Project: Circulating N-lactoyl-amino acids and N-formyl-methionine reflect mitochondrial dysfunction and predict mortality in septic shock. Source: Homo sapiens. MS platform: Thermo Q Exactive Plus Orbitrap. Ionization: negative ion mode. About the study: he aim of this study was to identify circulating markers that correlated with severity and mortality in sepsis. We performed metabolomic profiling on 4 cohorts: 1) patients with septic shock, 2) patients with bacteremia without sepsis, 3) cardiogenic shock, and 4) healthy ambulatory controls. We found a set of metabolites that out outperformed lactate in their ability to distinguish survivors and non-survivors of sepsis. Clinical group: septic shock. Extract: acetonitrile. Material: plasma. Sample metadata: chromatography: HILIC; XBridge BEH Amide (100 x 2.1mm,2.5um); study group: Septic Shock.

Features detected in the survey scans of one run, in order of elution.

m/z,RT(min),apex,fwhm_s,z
329.001,1.46,1.1e6,3,-
269.212,1.46,9.7e5,5,1
413.201,1.46,8.5e5,5,-
253.065,1.46,8.3e5,5,2
293.213,1.46,8.3e5,5,-
291.125,1.46,6.0e5,5,-
146.061,1.46,4.9e5,3,-
274.039,1.46,4.9e5,5,-
231.553,1.46,4.6e5,3,-
245.021,1.46,4.1e5,5,-
583.256,1.46,3.9e5,3,-
190.051,1.46,3.8e5,3,-
573.453,1.46,3.7e5,5,-
415.217,1.46,3.6e5,5,-
330.998,1.46,3.6e5,5,-
223.054,1.46,3.5e5,5,-
223.134,1.46,3.5e5,5,-
515.305,1.46,3.4e5,3,-
473.364,1.46,3.2e5,5,-
429.196,1.46,3.2e5,3,-
215.003,1.46,3.0e5,5,-
419.208,1.46,3.0e5,6,-
166.051,1.46,3.0e5,5,-
341.270,1.46,2.9e5,5,-
96.960,1.46,2.9e5,5,-
218.997,1.46,2.9e5,3,-
260.994,1.46,2.7e5,5,-
225.070,1.46,2.5e5,10,-
575.469,1.46,2.4e5,5,-
232.050,1.46,2.4e5,3,-
240.979,1.46,2.3e5,6,-
595.495,1.46,2.1e5,5,-
414.058,1.46,1.9e5,3,-
145.049,1.46,1.7e5,5,-
300.638,1.46,1.5e5,6,-
291.197,1.46,1.5e5,7,-
446.336,1.46,1.4e5,8,-
155.062,1.46,1.4e5,5,-
110.025,1.46,8.7e4,9,-
376.098,1.48,9.2e5,7,1
225.060,1.48,6.7e5,6,2
185.155,1.48,6.5e5,6,-
79.957,1.48,5.4e5,5,-
427.180,1.48,5.4e5,5,-
194.015,1.48,5.4e5,6,-
593.479,1.48,4.5e5,9,1
137.018,1.48,4.4e5,7,-
206.997,1.48,4.0e5,6,-
329.176,1.48,3.2e5,6,-
445.333,1.48,2.8e5,8,-
178.088,1.48,2.4e5,5,-
273.146,1.48,2.0e5,6,-
359.187,1.48,1.8e5,7,-
892.607,1.48,1.8e5,6,-
385.297,1.48,1.5e5,5,-
443.317,1.48,7.2e4,12,-
476.248,1.49,6.0e5,7,1
91.030,1.49,5.6e5,5,-
866.592,1.49,5.6e5,6,1
159.118,1.49,5.1e5,6,-
243.197,1.49,4.5e5,12,-
480.279,1.49,4.5e5,7,1
864.577,1.49,4.3e5,7,-
852.614,1.49,4.2e5,6,1
149.134,1.49,3.7e5,6,-
123.057,1.49,3.1e5,6,-
92.026,1.49,2.1e5,9,-
197.082,1.49,1.7e5,6,-
137.015,1.49,1.7e5,6,-
188.002,1.49,1.6e5,8,-
826.595,1.49,1.6e5,7,-
219.139,1.49,1.6e5,5,-
265.181,1.49,1.5e5,8,-
287.223,1.49,1.4e5,13,-
309.171,1.49,1.4e5,7,-
113.036,1.49,1.2e5,5,-
133.992,1.49,1.1e5,6,-
93.037,1.49,1.1e5,6,-
519.406,1.49,1.0e5,9,-
259.065,1.49,1.0e5,6,-
181.135,1.49,1.0e5,6,-
557.246,1.51,7.2e5,7,1
205.124,1.51,5.2e5,7,-
452.314,1.51,3.7e5,7,-
200.039,1.51,3.0e5,7,-
209.118,1.51,2.8e5,6,-
426.298,1.51,2.8e5,6,-
331.192,1.51,2.7e5,6,-
450.298,1.51,2.1e5,5,-
824.582,1.51,1.7e5,6,-
370.235,1.51,1.5e5,5,-
838.561,1.51,1.5e5,5,-
155.083,1.51,1.2e5,5,-
850.596,1.51,1.2e5,5,-
192.981,1.53,1.1e6,9,-
157.087,1.53,8.4e5,8,1
380.112,1.53,4.5e5,7,-
173.072,1.53,4.1e5,8,-
342.204,1.53,3.8e5,5,-
236.106,1.53,3.4e5,6,-
825.578,1.53,3.2e5,7,-
823.561,1.53,3.0e5,6,-
748.529,1.53,2.7e5,6,1
404.208,1.53,2.4e5,5,-
162.020,1.53,2.1e5,6,-
354.204,1.53,1.9e5,5,-
203.997,1.53,1.9e5,8,-
288.055,1.53,1.8e5,7,-
245.093,1.53,1.8e5,6,-
259.130,1.53,1.6e5,5,-
455.175,1.53,1.6e5,6,-
851.595,1.53,1.6e5,7,-
499.234,1.53,1.5e5,6,-
431.210,1.53,1.3e5,10,-
112.041,1.53,7.3e4,9,-
340.188,1.55,8.0e5,6,1
799.561,1.55,6.1e5,7,1
231.076,1.55,5.7e5,7,-
216.063,1.55,5.3e5,8,-
279.996,1.55,5.2e5,8,-
95.025,1.55,3.9e5,31,-
127.028,1.55,3.9e5,6,-
266.589,1.55,3.8e5,6,-
827.594,1.55,3.2e5,8,-
107.038,1.55,2.9e5,7,-
750.545,1.55,2.9e5,6,-
248.080,1.55,2.4e5,6,-
152.986,1.55,2.2e5,7,-
147.118,1.55,2.2e5,7,-
163.077,1.55,2.2e5,9,-
191.108,1.55,2.1e5,10,-
310.007,1.55,2.1e5,6,-
309.625,1.55,1.8e5,7,-
96.033,1.55,1.8e5,6,-
814.561,1.55,1.8e5,6,-
762.508,1.55,1.7e5,5,-
90.734,1.55,1.6e5,7,-
722.514,1.55,1.5e5,5,-
171.055,1.55,1.5e5,5,-
177.982,1.55,1.4e5,6,-
764.523,1.55,1.2e5,5,-
830.591,1.55,1.1e5,6,-
156.013,1.55,9.0e4,50,-
235.008,1.55,8.1e4,6,-
605.406,1.57,8.2e5,7,1
180.103,1.57,6.8e5,6,-
740.524,1.57,3.1e5,5,-
284.223,1.57,3.0e5,6,-
766.540,1.57,2.7e5,6,-
801.576,1.57,2.7e5,8,-
790.563,1.57,2.6e5,6,1
489.323,1.57,1.4e5,5,-
144.067,1.57,1.3e5,12,-
738.508,1.57,1.2e5,5,-
425.255,1.57,1.0e5,6,-
245.067,1.59,1.1e6,6,2
227.998,1.59,4.4e5,8,-
280.612,1.59,4.3e5,7,2
742.539,1.59,3.4e5,6,1
135.056,1.59,3.2e5,28,-
440.060,1.59,2.9e5,6,-
540.337,1.59,2.8e5,6,1
387.185,1.59,2.6e5,6,-
217.145,1.59,1.9e5,5,-
384.149,1.59,1.9e5,5,-
487.123,1.59,1.6e5,5,-
479.211,1.59,1.3e5,6,-
156.067,1.59,1.3e5,9,-
517.390,1.59,1.1e5,12,-
792.577,1.59,1.1e5,9,-
224.971,1.61,1.0e6,9,1
368.073,1.61,8.0e5,5,-
241.087,1.61,7.4e5,5,-
84.951,1.61,6.3e5,7,-
445.191,1.61,5.5e5,9,1
531.300,1.61,5.5e5,6,-
399.149,1.61,5.0e5,7,1
101.025,1.61,5.0e5,11,-
168.042,1.61,4.9e5,6,-
201.150,1.61,4.8e5,7,-
278.607,1.61,4.5e5,6,2
199.098,1.61,4.4e5,6,-
248.096,1.61,4.0e5,3,-
233.057,1.61,4.0e5,7,-
225.125,1.61,4.0e5,8,-
336.159,1.61,3.6e5,11,-
315.254,1.61,3.6e5,6,-
121.102,1.61,3.6e5,5,-
589.236,1.61,3.3e5,6,1
313.239,1.61,3.1e5,6,-
155.108,1.61,2.9e5,6,-
370.070,1.61,2.5e5,5,-
431.317,1.61,2.5e5,7,-
181.087,1.61,1.9e5,5,-
254.073,1.61,1.9e5,10,-
461.328,1.61,1.8e5,6,-
138.031,1.61,1.7e5,8,-
267.090,1.61,1.3e5,13,-
251.129,1.61,1.2e5,5,-
491.375,1.61,1.1e5,6,-
122.025,1.61,8.7e4,65,-
363.218,1.61,8.1e4,8,-
401.165,1.61,6.4e4,33,-
252.573,1.63,1.1e6,5,-
112.015,1.63,9.9e5,5,-
453.177,1.63,9.8e5,3,1
211.134,1.63,9.5e5,6,-
426.196,1.63,9.0e5,5,-
621.401,1.63,7.7e5,5,-
202.051,1.63,6.9e5,5,-
264.043,1.63,6.2e5,3,-
496.274,1.63,5.7e5,9,1
673.257,1.63,5.7e5,5,1
277.145,1.63,5.2e5,6,-
411.203,1.63,5.0e5,3,-
443.175,1.63,4.9e5,6,-
537.417,1.63,4.8e5,6,1
150.038,1.63,4.7e5,3,-
350.176,1.63,4.6e5,5,2
360.103,1.63,4.6e5,7,-
221.083,1.63,4.2e5,6,-
885.550,1.63,4.2e5,5,-
689.252,1.63,4.2e5,5,1
759.567,1.63,3.9e5,5,1
158.037,1.63,3.8e5,3,-
183.103,1.63,3.4e5,6,-
185.097,1.63,3.2e5,3,-
457.154,1.63,3.2e5,3,-
639.411,1.63,3.1e5,5,-
208.976,1.63,3.1e5,8,-
262.070,1.63,2.8e5,3,-
535.401,1.63,2.6e5,5,-
233.067,1.63,2.6e5,5,-
163.040,1.63,2.5e5,5,-
445.296,1.63,2.4e5,6,-
311.223,1.63,2.4e5,7,-
155.071,1.63,2.4e5,9,-
399.203,1.63,2.4e5,3,-
635.381,1.63,2.3e5,3,-
276.026,1.63,2.3e5,6,-
211.109,1.63,2.2e5,5,-
404.127,1.63,2.1e5,5,-
205.135,1.63,1.9e5,3,-
509.385,1.63,1.9e5,3,-
108.046,1.63,1.9e5,12,-
306.036,1.63,1.8e5,3,-
489.359,1.63,1.8e5,6,-
463.344,1.63,1.7e5,7,-
329.234,1.63,1.7e5,7,-
342.178,1.63,1.7e5,6,-
425.201,1.63,1.6e5,7,-
529.153,1.63,1.4e5,5,-
533.384,1.63,1.4e5,5,-
358.087,1.63,1.3e5,5,-
619.386,1.63,1.3e5,5,-
435.312,1.63,1.1e5,7,-
375.182,1.63,1.1e5,7,-
507.370,1.63,1.0e5,7,-
481.354,1.63,9.6e4,11,-
465.359,1.63,8.8e4,6,-
138.056,1.65,8.2e5,12,-
761.582,1.65,4.2e5,7,1
413.182,1.65,2.8e5,6,-
358.112,1.65,2.3e5,6,-
457.124,1.65,2.0e5,6,-
249.008,1.65,1.8e5,11,-
165.056,1.65,1.4e5,8,-
733.550,1.65,1.3e5,5,-
125.036,1.65,1.2e5,9,-
479.339,1.65,8.6e4,19,-
423.239,1.67,3.3e5,7,-
577.375,1.67,1.8e5,9,1
173.046,1.67,1.6e5,18,-
182.040,1.67,6.9e4,9,-
141.092,1.69,1.1e6,15,-
177.041,1.69,5.3e5,11,-
534.123,1.69,3.8e5,6,1
266.086,1.69,3.7e5,5,-
455.029,1.69,3.6e5,5,-
457.026,1.69,3.5e5,6,-
397.005,1.69,2.8e5,6,-
183.030,1.69,2.6e5,6,-
159.030,1.69,2.4e5,15,-
480.966,1.69,2.1e5,4,-
229.072,1.69,2.1e5,6,-
525.070,1.69,2.0e5,5,-
478.970,1.69,1.6e5,5,-
158.054,1.69,1.3e5,17,-
335.170,1.69,9.9e4,6,-
74.025,1.69,8.9e4,65,-
355.168,1.69,8.7e4,6,-
336.662,1.69,8.6e4,5,-
459.023,1.69,8.6e4,14,-
406.221,1.69,6.8e4,10,-
397.187,1.69,6.7e4,11,-
582.378,1.71,4.6e5,5,1
461.997,1.71,4.0e5,11,1
390.077,1.71,3.6e5,16,-
395.008,1.71,2.6e5,6,-
381.156,1.71,1.7e5,5,-
486.139,1.71,1.4e5,6,-
602.346,1.71,1.3e5,5,-
335.152,1.71,1.3e5,6,-
371.171,1.71,1.2e5,7,-
373.187,1.71,8.3e4,5,-
297.125,1.71,7.9e4,6,-
253.135,1.71,7.7e4,6,-
255.621,1.71,7.2e4,5,-
231.160,1.71,6.7e4,25,-
348.178,1.71,6.6e4,8,-
142.051,1.71,4.7e4,32,-
514.133,1.73,9.0e5,6,1
580.363,1.73,5.1e5,6,1
578.347,1.73,4.5e5,6,1
110.958,1.73,2.9e5,11,-
215.010,1.73,2.8e5,31,-
449.255,1.73,2.0e5,5,-
495.224,1.73,1.7e5,5,-
537.331,1.73,1.5e5,5,-
300.201,1.73,1.2e5,5,-
110.976,1.73,9.4e4,8,-
821.567,1.73,6.3e4,6,-
407.101,1.73,6.0e4,6,-
819.552,1.73,5.0e4,7,-
123.902,1.73,4.8e4,16,-
554.347,1.75,9.2e5,6,1
482.182,1.75,6.8e5,6,1
255.631,1.75,3.6e5,6,-
480.310,1.75,1.8e5,6,-
225.008,1.75,7.0e4,11,-
231.549,1.75,5.2e4,5,-
146.966,1.77,7.0e5,8,-
545.064,1.77,2.9e5,8,1
247.003,1.77,1.3e5,11,-
426.214,1.77,1.1e5,10,-
478.295,1.77,1.1e5,6,-
262.572,1.77,7.1e4,31,-
161.914,1.77,6.8e4,11,-
129.025,1.77,5.3e4,5,-
394.057,1.79,2.7e5,11,1
191.056,1.79,1.3e5,11,-
211.059,1.79,1.1e5,13,-
277.063,1.79,9.9e4,13,-
288.610,1.81,1.0e5,5,-
169.018,1.83,3.8e5,11,-
153.019,1.83,2.6e5,17,-
111.020,1.83,2.5e5,12,-
527.068,1.83,1.2e5,6,-
130.028,1.83,1.1e5,8,-
223.065,1.83,1.0e5,10,-
249.087,1.83,9.6e4,15,-
898.300,1.83,8.2e4,5,-
561.381,1.83,7.2e4,8,-
510.035,1.83,6.8e4,5,-
203.129,1.83,6.8e4,22,-
85.041,1.83,6.3e4,7,-
583.267,1.83,5.3e4,6,-
200.057,1.83,5.2e4,6,-
446.194,1.83,4.7e4,8,-
114.020,1.85,1.0e6,11,1
556.332,1.85,5.4e5,16,1
500.285,1.85,4.3e5,16,1
894.305,1.85,2.0e5,7,1
532.004,1.85,1.6e5,7,-
498.320,1.85,1.4e5,7,-
530.007,1.85,1.3e5,7,-
463.307,1.85,7.3e4,23,-
342.178,1.85,6.5e4,22,-
621.003,1.85,6.4e4,6,-
580.293,1.85,6.1e4,13,-
240.057,1.85,5.9e4,23,-
534.001,1.85,4.7e4,5,-
133.992,1.87,1.0e6,11,-
268.998,1.87,8.1e5,11,1
171.103,1.87,7.2e5,19,1
472.131,1.87,4.2e5,8,1
331.061,1.87,2.8e5,12,1
111.009,1.87,2.8e5,19,-
164.035,1.87,2.4e5,16,-
117.030,1.87,2.3e5,11,-
185.082,1.87,1.4e5,19,-
206.048,1.87,1.2e5,16,-
80.965,1.87,1.2e5,10,-
166.015,1.87,8.3e4,18,-
283.975,1.87,7.2e4,11,-
257.070,1.87,5.9e4,14,-
164.986,1.87,5.5e4,16,-
88.004,1.87,5.4e4,30,-
619.007,1.87,5.1e4,7,-
513.052,1.87,4.7e4,7,-
239.093,1.89,7.6e5,16,1
134.895,1.89,3.9e5,19,-
113.097,1.89,2.1e5,17,-
430.984,1.89,1.6e5,12,-
212.038,1.89,1.5e5,11,-
88.012,1.89,1.5e5,11,-
373.202,1.89,1.1e5,24,1
203.997,1.89,6.6e4,11,-
361.071,1.89,6.4e4,13,-
133.051,1.89,6.1e4,11,-
